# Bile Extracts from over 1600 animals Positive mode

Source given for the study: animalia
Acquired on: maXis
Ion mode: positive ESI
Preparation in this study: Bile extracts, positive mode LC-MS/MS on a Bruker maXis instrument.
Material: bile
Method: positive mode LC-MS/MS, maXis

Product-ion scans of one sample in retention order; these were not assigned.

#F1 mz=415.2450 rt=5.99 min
strong (>30%): 415.2440
medium (5-30%): 139.0395 161.0142 184.9888 205.1227 269.0899 356.1717 406.2881

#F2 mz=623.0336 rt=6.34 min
strong (>30%): 393.9683 477.9898 540.0060 558.0230 623.0316
medium (5-30%): 331.9545 351.9638 413.9786 415.9692 455.9821 457.9834 475.9942 539.9280 541.0115

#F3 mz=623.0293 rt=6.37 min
strong (>30%): 477.9866 540.0041 558.0182 623.0317
medium (5-30%): 287.9483 331.9587 351.9556 373.9677 393.9698 413.9745 415.9603 455.9895 475.9926 541.0112

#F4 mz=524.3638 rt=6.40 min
strong (>30%): 184.0730
medium (5-30%): 104.0890 104.1091 132.9882 185.0776 258.1035 507.3592
weak (<5%): 105.1137 125.0017 135.9902 167.0241 182.0955 321.1314 455.1923

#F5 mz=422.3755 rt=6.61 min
strong (>30%): 422.3774
medium (5-30%): 132.0818 145.0754 146.0954 147.1058 160.1100 161.1199 174.1311 178.1145 193.1082 202.1658 216.1731 217.1854 218.1878

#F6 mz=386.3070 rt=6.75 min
strong (>30%): 322.3059
medium (5-30%): 105.0349 122.0582 323.3149 384.3583
weak (<5%): 102.0510 105.0670 127.0951 135.1151 163.1572 179.1476 212.9559 322.1802

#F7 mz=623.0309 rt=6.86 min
strong (>30%): 477.9843 540.0068 558.0146 623.0284
medium (5-30%): 269.9338 291.9370 331.9480 351.9586 393.9683 413.9751 415.9726 455.9884 475.9963 541.0083

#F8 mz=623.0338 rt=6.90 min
strong (>30%): 477.9887 540.0033 558.0178 623.0335
medium (5-30%): 289.9488 331.9573 351.9587 353.9547 393.9688 413.9756 415.9724 455.9923 475.9951 541.0073

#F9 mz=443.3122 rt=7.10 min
strong (>30%): 443.3151
weak (<5%): 151.1443 180.1209 207.1500 413.2900

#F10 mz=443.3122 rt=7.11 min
strong (>30%): 443.3124
weak (<5%): 105.0706 140.0527 199.1426 440.4070

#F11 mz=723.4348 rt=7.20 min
strong (>30%): 373.2112
medium (5-30%): 146.9816 184.0712 374.2057 542.4317 542.4984 666.4853
weak (<5%): 97.0662 337.2733 350.1817 369.2873 374.1352 520.2796 720.5317

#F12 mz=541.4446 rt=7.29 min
strong (>30%): 541.4462
medium (5-30%): 105.0646 107.0775 113.0020 119.0671 136.1204 193.1746 200.9468 419.3363 539.4447 539.4846

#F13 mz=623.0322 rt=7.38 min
strong (>30%): 477.9889 540.0068 558.0128 623.0322
medium (5-30%): 287.9488 289.9451 331.9500 393.9709 413.9699 415.9680 455.9872 475.9962 539.9233 541.0109

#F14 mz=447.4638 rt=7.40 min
strong (>30%): 447.4677
weak (<5%): 121.0275 121.0560 125.1121 377.3773

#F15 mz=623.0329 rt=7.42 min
strong (>30%): 393.9680 477.9880 540.0057 623.0335
medium (5-30%): 289.9468 331.9523 351.9589 413.9732 415.9693 455.9885 457.9848 475.9963 540.9992 558.0134

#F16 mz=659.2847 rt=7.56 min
strong (>30%): 375.2250 659.2795
medium (5-30%): 167.0178 184.0686 214.1793 355.1709 355.2051 376.1823 376.2338 377.2343 474.2637 657.5214 657.5582
weak (<5%): 223.1372

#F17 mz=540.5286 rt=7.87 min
strong (>30%): 256.2633 283.2611 284.2921 311.2903 540.5289
medium (5-30%): 158.9647 200.9496 201.9575 257.2644 274.2698 283.2102 285.2982 312.2983
weak (<5%): 265.2436

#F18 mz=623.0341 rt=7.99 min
strong (>30%): 475.9936 477.9843 540.0056 623.0322
medium (5-30%): 291.9363 331.9503 351.9631 373.9675 393.9754 413.9676 415.9724 455.9811 541.0127 558.0208

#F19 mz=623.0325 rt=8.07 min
strong (>30%): 393.9685 455.9886 477.9817 540.0035 558.0162 623.0275
medium (5-30%): 289.9474 331.9571 351.9535 413.9746 415.9680 475.9913 539.9174 541.0093

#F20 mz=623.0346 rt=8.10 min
strong (>30%): 393.9639 455.9907 477.9877 540.0049 558.0126 623.0266
medium (5-30%): 287.9439 331.9475 333.9545 351.9630 413.9705 415.9759 475.9892 541.0148

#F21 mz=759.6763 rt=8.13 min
strong (>30%): 184.0717 408.3232 409.3220
medium (5-30%): 148.9594 200.9554 226.9571 374.3437 375.3412 409.2631 410.3156
weak (<5%): 125.0019 216.9276 336.9320 374.2708

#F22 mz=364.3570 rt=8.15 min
strong (>30%): 364.3525
medium (5-30%): 98.0583 107.0923 138.1315 147.1152 154.1263 156.1380 158.9529 168.1381 184.0794 184.8885 295.2892 336.3699 346.3446

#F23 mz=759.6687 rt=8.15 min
strong (>30%): 184.0746 408.3251 409.3210
medium (5-30%): 184.0341 216.9221 226.9501 352.9185 360.3357 374.2062 374.2991 374.3347 375.3446 405.3607 408.2338

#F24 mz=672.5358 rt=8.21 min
strong (>30%): 184.0737 264.2634
medium (5-30%): 125.0068 184.0308 185.0767 200.9506 265.2616 282.2854
weak (<5%): 176.0710 184.0123 184.8905 216.9324 252.2872 266.2787

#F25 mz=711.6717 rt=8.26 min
strong (>30%): 374.3373 375.3440
medium (5-30%): 200.9549 232.9026 360.3196 361.3396 362.3423 375.3009 376.3566 622.0303
weak (<5%): 174.9535 226.9509 300.9749 440.8546

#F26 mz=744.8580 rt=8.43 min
strong (>30%): 184.0738 200.9527
medium (5-30%): 146.9833 158.9573 174.9588 226.9556 270.9770 336.9363 404.8461 404.9129
weak (<5%): 135.0113 186.0757 242.9371 556.8402

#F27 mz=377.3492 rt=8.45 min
strong (>30%): 377.3493
medium (5-30%): 139.0860 184.8876

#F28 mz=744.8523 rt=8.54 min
strong (>30%): 184.0732 200.9524
medium (5-30%): 184.0462 226.9459 336.9019 336.9301 404.8969 537.4826
weak (<5%): 158.9676 185.0807 264.9333 268.8506 268.9403 402.3666

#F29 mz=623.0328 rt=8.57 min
strong (>30%): 475.9933 477.9875 540.0095 558.0111 623.0333
medium (5-30%): 216.9251 226.9516 331.9610 393.9559 393.9743 413.9717 415.9668 541.0034 559.0142

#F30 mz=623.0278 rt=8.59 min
strong (>30%): 226.9496 540.0063 558.0079 623.0355
medium (5-30%): 158.9597 200.9592 216.9220 333.9518 393.9718 413.9761 415.9678 455.9862 477.9810 541.0112

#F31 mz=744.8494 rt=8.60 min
strong (>30%): 184.0747 200.9517
medium (5-30%): 158.9618 184.0291 226.9543 270.9631 336.8535 336.8950 336.9270 404.8183 404.9112 485.3415 741.4872
weak (<5%): 362.9014

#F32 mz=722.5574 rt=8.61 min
strong (>30%): 722.5494
medium (5-30%): 158.9694 174.9550 184.0748 200.9537 226.9538
weak (<5%): 139.0680 176.0646 294.9431 310.9274 320.8596 383.2899 542.5000 649.4025

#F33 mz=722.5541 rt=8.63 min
strong (>30%): 722.5510
medium (5-30%): 184.0740 200.9502
weak (<5%): 158.9610 174.9493 226.9284 226.9562 252.8765 260.2390 270.9797 294.8578 310.9193 542.4915 560.4838

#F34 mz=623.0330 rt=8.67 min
strong (>30%): 393.9726 475.9942 477.9834 540.0085 558.0229 623.0328
medium (5-30%): 158.9637 216.9275 331.9583 351.9494 413.9781 455.9828 539.9326 540.9953

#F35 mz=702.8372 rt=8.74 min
strong (>30%): 226.9527 264.2621
medium (5-30%): 158.9620 184.0767 226.8825 252.2687 265.2563 266.2824 284.2907 294.8701 362.9270 522.5256 523.5352 540.5337

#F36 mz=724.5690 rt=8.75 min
strong (>30%): 724.5694
medium (5-30%): 184.0768 200.9526 216.9168 226.9525 320.8534 685.4141 722.5351
weak (<5%): 244.9849 294.9452 345.8200 352.8883 721.5353 722.3447

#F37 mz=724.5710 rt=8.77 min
strong (>30%): 724.5686
medium (5-30%): 184.0727 200.9564 216.9248 722.5583
weak (<5%): 109.0982 135.0015 158.9589 190.9225 226.9464 308.8305 318.8637 320.8544 722.4599

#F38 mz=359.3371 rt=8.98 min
strong (>30%): 359.3370
medium (5-30%): 122.0851 123.0912 149.1093
weak (<5%): 124.0980 135.0925 136.0979 139.0890 163.1273 191.1557 205.1689 206.1799 331.2871 344.3135

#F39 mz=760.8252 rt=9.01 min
strong (>30%): 216.9195 226.9522
medium (5-30%): 158.9658 184.0727 200.9479 217.9518 218.9202 226.9125 336.9328 352.8968 354.9013 362.9246 391.2551 420.9120

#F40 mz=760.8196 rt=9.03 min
strong (>30%): 216.9234 226.9500
medium (5-30%): 143.0799 158.9622 184.0785 197.9777 200.9518 218.9177 227.9643 352.9045 391.2009 420.8833 422.8695 430.9139

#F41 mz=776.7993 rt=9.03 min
strong (>30%): 200.9523
medium (5-30%): 104.1128 132.9891 216.9264 226.9525 300.9022 336.9179 341.1998 368.8739 378.9095 405.2504 420.8964 773.5881 774.5950

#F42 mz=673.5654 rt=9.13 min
strong (>30%): 200.9528 673.5637
medium (5-30%): 158.9629 216.9227 226.9570
weak (<5%): 184.0724 191.1740 200.9086 226.9302 336.8772 336.9249 404.9090 609.4540 671.5400

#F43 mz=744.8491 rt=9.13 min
strong (>30%): 200.9537 336.9308
medium (5-30%): 158.9711 184.0743 216.9249 226.9195 226.9552 336.8586 336.8974 404.9125
weak (<5%): 233.9154 270.9695 450.2919 741.6505

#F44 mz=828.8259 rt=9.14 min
strong (>30%): 216.9260 226.9559
medium (5-30%): 158.9646 184.0705 200.9534 218.9202 218.9744 284.9087 336.9114 352.8942 420.8183 420.8887 430.9206 555.4374

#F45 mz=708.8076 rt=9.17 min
strong (>30%): 200.9549 226.9505 336.9260
medium (5-30%): 134.0195 135.0032 158.9686 174.9520 216.9232 232.9113 242.9347 301.2211 368.8830 404.9052 436.8843

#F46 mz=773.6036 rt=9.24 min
strong (>30%): 200.9506 226.9513 341.1984 405.2613 773.6067
medium (5-30%): 158.9615 216.9160 294.9290 336.9206 342.2057 373.2304 406.2169 406.2416 430.9090

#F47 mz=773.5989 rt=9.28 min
strong (>30%): 226.9506 341.2040 405.2603 773.6055
medium (5-30%): 158.9615 184.0809 200.9533 216.9169 336.9317 342.1902 358.2161 362.9241 373.2266 406.2631

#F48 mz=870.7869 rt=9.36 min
strong (>30%): 158.9672 200.9538 226.9536
medium (5-30%): 216.9160 270.9617 323.2131 326.9365 336.9300 362.9338 394.8850 430.9194 547.3895 599.4892 803.6229

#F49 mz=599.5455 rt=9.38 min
strong (>30%): 200.9523 599.5457
medium (5-30%): 135.0018 158.9639 226.9514 326.8937
weak (<5%): 258.9076 294.8763 312.3100 328.8854 336.8964 581.4205 596.5183 597.4531

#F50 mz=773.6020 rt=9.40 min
strong (>30%): 226.9521 341.2087 405.2602 773.6027
medium (5-30%): 158.9644 200.9540 342.2079 362.9313 373.2349 374.2327 406.2675
weak (<5%): 216.9269 336.9220 430.9172

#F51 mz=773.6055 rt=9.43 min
strong (>30%): 226.9516 341.2075 405.2592 773.6048
medium (5-30%): 158.9616 200.9518 342.2097 373.2346 406.2621
weak (<5%): 294.9402 336.9238 341.1533 362.9399 374.2475

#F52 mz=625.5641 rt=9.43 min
strong (>30%): 625.5631
medium (5-30%): 200.9504 216.9256 226.9494 622.0273 623.0397
weak (<5%): 158.9358 158.9639 218.9238 340.3690 393.9650 540.0019 621.9593 624.0316

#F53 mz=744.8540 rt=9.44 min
strong (>30%): 200.9529
medium (5-30%): 135.0012 158.9610 184.0803 216.9278 226.9513 268.9462 270.9687 336.9207 337.9368 404.9125
weak (<5%): 270.9465 325.0949 404.8363

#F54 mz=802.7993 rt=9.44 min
strong (>30%): 200.9517 226.9510
medium (5-30%): 95.0837 158.9632 216.9283 218.9200 225.1087 270.9797 294.9322 336.9232 362.9282 430.9149 519.3666 548.3875

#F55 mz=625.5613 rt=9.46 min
strong (>30%): 625.5637
medium (5-30%): 158.9638 200.9574 216.9248 218.9221 226.9515 540.0145 622.0283 623.0334
weak (<5%): 311.2948 312.2997 352.8950 541.0192 624.0400

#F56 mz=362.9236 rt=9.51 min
strong (>30%): 158.9638 361.3554
medium (5-30%): 123.0908 124.0944 226.9540 361.1540 361.2627
weak (<5%): 148.0990 161.0115 162.1268 361.2134

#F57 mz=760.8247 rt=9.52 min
strong (>30%): 216.9251 226.9527
medium (5-30%): 135.0054 158.9613 200.9520 218.9200 227.9627 284.9076 352.8896 354.8938 362.9238 404.9179 420.8626 691.4997

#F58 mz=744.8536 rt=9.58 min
strong (>30%): 200.9534 336.9242
medium (5-30%): 158.9651 184.0709 201.9542 216.9254 226.9530 269.9847 404.9135
weak (<5%): 135.0025 216.8963 218.9157 378.8832 472.8909

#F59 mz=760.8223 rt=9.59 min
strong (>30%): 216.9248 226.9507
medium (5-30%): 158.9625 200.9465 218.9194 352.8990 354.9000 362.9207 391.2400 420.8853
weak (<5%): 217.9174 268.9244 284.8591 336.9034

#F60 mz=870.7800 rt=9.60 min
strong (>30%): 226.9508 804.6362
medium (5-30%): 158.9671 200.9530 216.9297 227.9569 294.9449 326.9039 336.9395 362.9316 394.8540 394.8846 396.8772 805.6460

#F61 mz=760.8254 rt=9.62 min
strong (>30%): 216.9257 226.9515
medium (5-30%): 158.9238 158.9671 200.9520 218.9229 228.9643 352.8560 352.9007 354.8980 362.9336 420.8849 422.8852 689.5126

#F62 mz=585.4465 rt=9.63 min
strong (>30%): 585.4539
medium (5-30%): 129.9513 135.0121 158.9623 200.9607 217.0535 226.9553 243.9462 244.9902 336.9216 529.3854 565.4225 583.4678

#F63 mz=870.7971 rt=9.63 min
strong (>30%): 200.9553 226.9519
medium (5-30%): 158.9648 216.9251 294.9340 326.9063 336.9120 362.9202 394.8806 430.9061 530.8672 803.6260 804.6022 867.7014

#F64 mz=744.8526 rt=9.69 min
strong (>30%): 200.9520
medium (5-30%): 135.0069 158.9615 216.9243 226.9546 270.9836 336.9146 404.9131 472.8914
weak (<5%): 184.0749 201.9539 268.9335 281.1133 438.2156

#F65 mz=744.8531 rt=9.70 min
strong (>30%): 200.9515
medium (5-30%): 135.0025 158.9646 226.9517 270.9795 272.0291 336.9283 404.9194
weak (<5%): 190.9612 226.8817 312.0404 362.9269 742.4951 742.5536

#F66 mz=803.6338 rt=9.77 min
strong (>30%): 200.9529 226.9523 803.6392
medium (5-30%): 158.9636 225.1094 226.1148 270.9843 326.8810 326.9040 362.9243 497.3756 519.3613 547.3714 548.4078

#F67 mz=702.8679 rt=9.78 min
strong (>30%): 226.9509
medium (5-30%): 158.9668 227.9574 362.9287
weak (<5%): 158.9242 191.0315 200.9486 216.9173 294.9335 310.9326 362.8664 378.9216 430.9083 700.6342

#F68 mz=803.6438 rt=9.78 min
strong (>30%): 225.1140 226.9518 519.3661 803.6387
medium (5-30%): 158.9641 200.9524 225.0649 294.9011 326.9001 336.9272 362.9316 430.9097 497.3714 547.3866

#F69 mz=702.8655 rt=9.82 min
strong (>30%): 226.9525
medium (5-30%): 158.9658 227.9583 294.9354
weak (<5%): 184.0708 200.9196 244.9807 277.1796 353.3584 362.8863 362.9244 375.2235 404.8555 430.9140

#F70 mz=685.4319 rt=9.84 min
strong (>30%): 685.4321
weak (<5%): 226.9499

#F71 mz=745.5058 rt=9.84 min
strong (>30%): 200.9504
medium (5-30%): 158.9476 216.9240 226.9464 270.9787 336.9190 404.9142 685.4335 686.4398
weak (<5%): 200.8993 218.9218 268.9322 270.9463 551.3297

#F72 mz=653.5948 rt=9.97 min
strong (>30%): 653.5941
weak (<5%): 135.0014 158.9658 168.0606 176.0677 200.9299 200.9554 216.9229 226.9491 243.9302 363.9296 367.3701 588.5256

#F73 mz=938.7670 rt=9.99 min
strong (>30%): 200.9574 226.9531 362.9232
medium (5-30%): 158.9662 270.9757 273.0926 336.9183 394.8866 430.9172 462.8525 566.8887 598.8549 634.8474 936.7433

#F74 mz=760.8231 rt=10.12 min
strong (>30%): 216.9218 226.9521
medium (5-30%): 158.9665 200.9514 216.8765 218.9189 227.9459 336.9184 352.8269 352.8954 354.8916 362.9193 420.8875 490.8636

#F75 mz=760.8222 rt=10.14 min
strong (>30%): 216.9224 226.9534
medium (5-30%): 158.9677 200.9547 218.9186 226.8831 226.9163 336.9299 352.8997 359.2256 362.9029 362.9314 420.8978 692.5215

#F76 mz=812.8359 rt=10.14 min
strong (>30%): 200.9531 226.9520 264.2659 336.9259
medium (5-30%): 135.0044 158.9639 200.9047 216.9211 226.9202 270.9740 272.0358 362.9218 404.9073 430.9206

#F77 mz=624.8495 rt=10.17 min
strong (>30%): 216.9212 226.9538 622.0308
medium (5-30%): 158.9677 200.9477 218.9216 252.9676 393.9736 456.9827 477.9861 539.9960 558.0031 623.0403
weak (<5%): 621.8976

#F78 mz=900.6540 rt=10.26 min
strong (>30%): 226.9505 832.6648 833.6693
medium (5-30%): 158.9649 200.9525 218.9209 227.9473 354.8934 362.9226 421.8915 430.8831 490.8742 897.7484 898.7482

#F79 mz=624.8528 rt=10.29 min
strong (>30%): 216.9241 226.9489 622.0262
medium (5-30%): 158.9655 200.9496 218.9139 331.9547 455.9821 477.9510 477.9900 540.0148 558.0190 621.8934 623.0366

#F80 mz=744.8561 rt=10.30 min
strong (>30%): 200.9527
medium (5-30%): 158.9642 226.9479 269.9975 270.9716 336.9329 362.9305 404.9015 472.9066 742.5594
weak (<5%): 135.0002 200.9050 265.9537 406.9614

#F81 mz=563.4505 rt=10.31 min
strong (>30%): 158.9660 226.9522
medium (5-30%): 158.9283
weak (<5%): 218.9143 225.0207 226.8661 362.9309 522.3493 560.4097 561.5070

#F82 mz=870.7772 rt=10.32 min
strong (>30%): 226.9521
medium (5-30%): 158.9594 200.9487 216.9214 270.9723 284.9144 293.2040 321.2314 336.9254 362.9299 420.8884 430.9271 616.4949 867.7086

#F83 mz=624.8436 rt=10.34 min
strong (>30%): 216.9226 622.0275
medium (5-30%): 158.9667 200.9529 218.9167 226.9557 540.0140 558.0229 621.9306 623.0334
weak (<5%): 135.0043 226.8999 311.2964 352.9036

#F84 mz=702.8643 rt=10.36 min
strong (>30%): 226.9516
medium (5-30%): 158.9632 294.9446 362.9321
weak (<5%): 200.9456 216.9245 227.9467 228.9499 238.9518 243.9122 250.1725 260.9450 358.9424 430.9059

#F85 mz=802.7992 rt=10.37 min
strong (>30%): 226.9509 362.9247
medium (5-30%): 158.9667 200.9534 268.9372 270.9766 294.9379 336.9266 430.9156 433.2385 433.3090 548.3987 799.6229 800.6163

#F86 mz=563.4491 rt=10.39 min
strong (>30%): 158.9641 226.9526 563.4425
medium (5-30%): 294.9355 560.5268 561.3979
weak (<5%): 158.9297 220.9765 310.3202 405.1969 561.3076

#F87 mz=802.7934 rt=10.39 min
strong (>30%): 226.9525
medium (5-30%): 158.9715 200.9503 255.9408 294.9463 326.8970 362.9254 363.9264 401.2692 402.2751 430.9044 547.3884 666.5710 800.6390

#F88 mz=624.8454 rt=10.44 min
strong (>30%): 226.9549 622.0300
medium (5-30%): 158.9634 200.9558 216.9194 393.9730 413.9794 540.0037 558.0175 623.0347
weak (<5%): 218.9202 341.3503 455.9923 621.9177

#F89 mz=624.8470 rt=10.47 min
strong (>30%): 622.0281
medium (5-30%): 158.9640 200.9255 216.8718 216.9219 218.9170 226.9476 311.9483 393.9620 415.9475 476.0011 477.9782 540.0103 623.0341

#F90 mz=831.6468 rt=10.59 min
strong (>30%): 226.9497 463.3120
medium (5-30%): 158.9612 200.9546 216.9269 218.9127 270.9816 352.8960 420.8923 431.2684 463.2649 464.2704 488.8680 829.6569

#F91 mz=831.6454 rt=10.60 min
strong (>30%): 216.9216 226.9492 463.3056 831.6434
medium (5-30%): 158.9618 200.9529 218.9248 352.9037 399.2557 430.9095 431.2834 464.2966 488.8665 829.6332
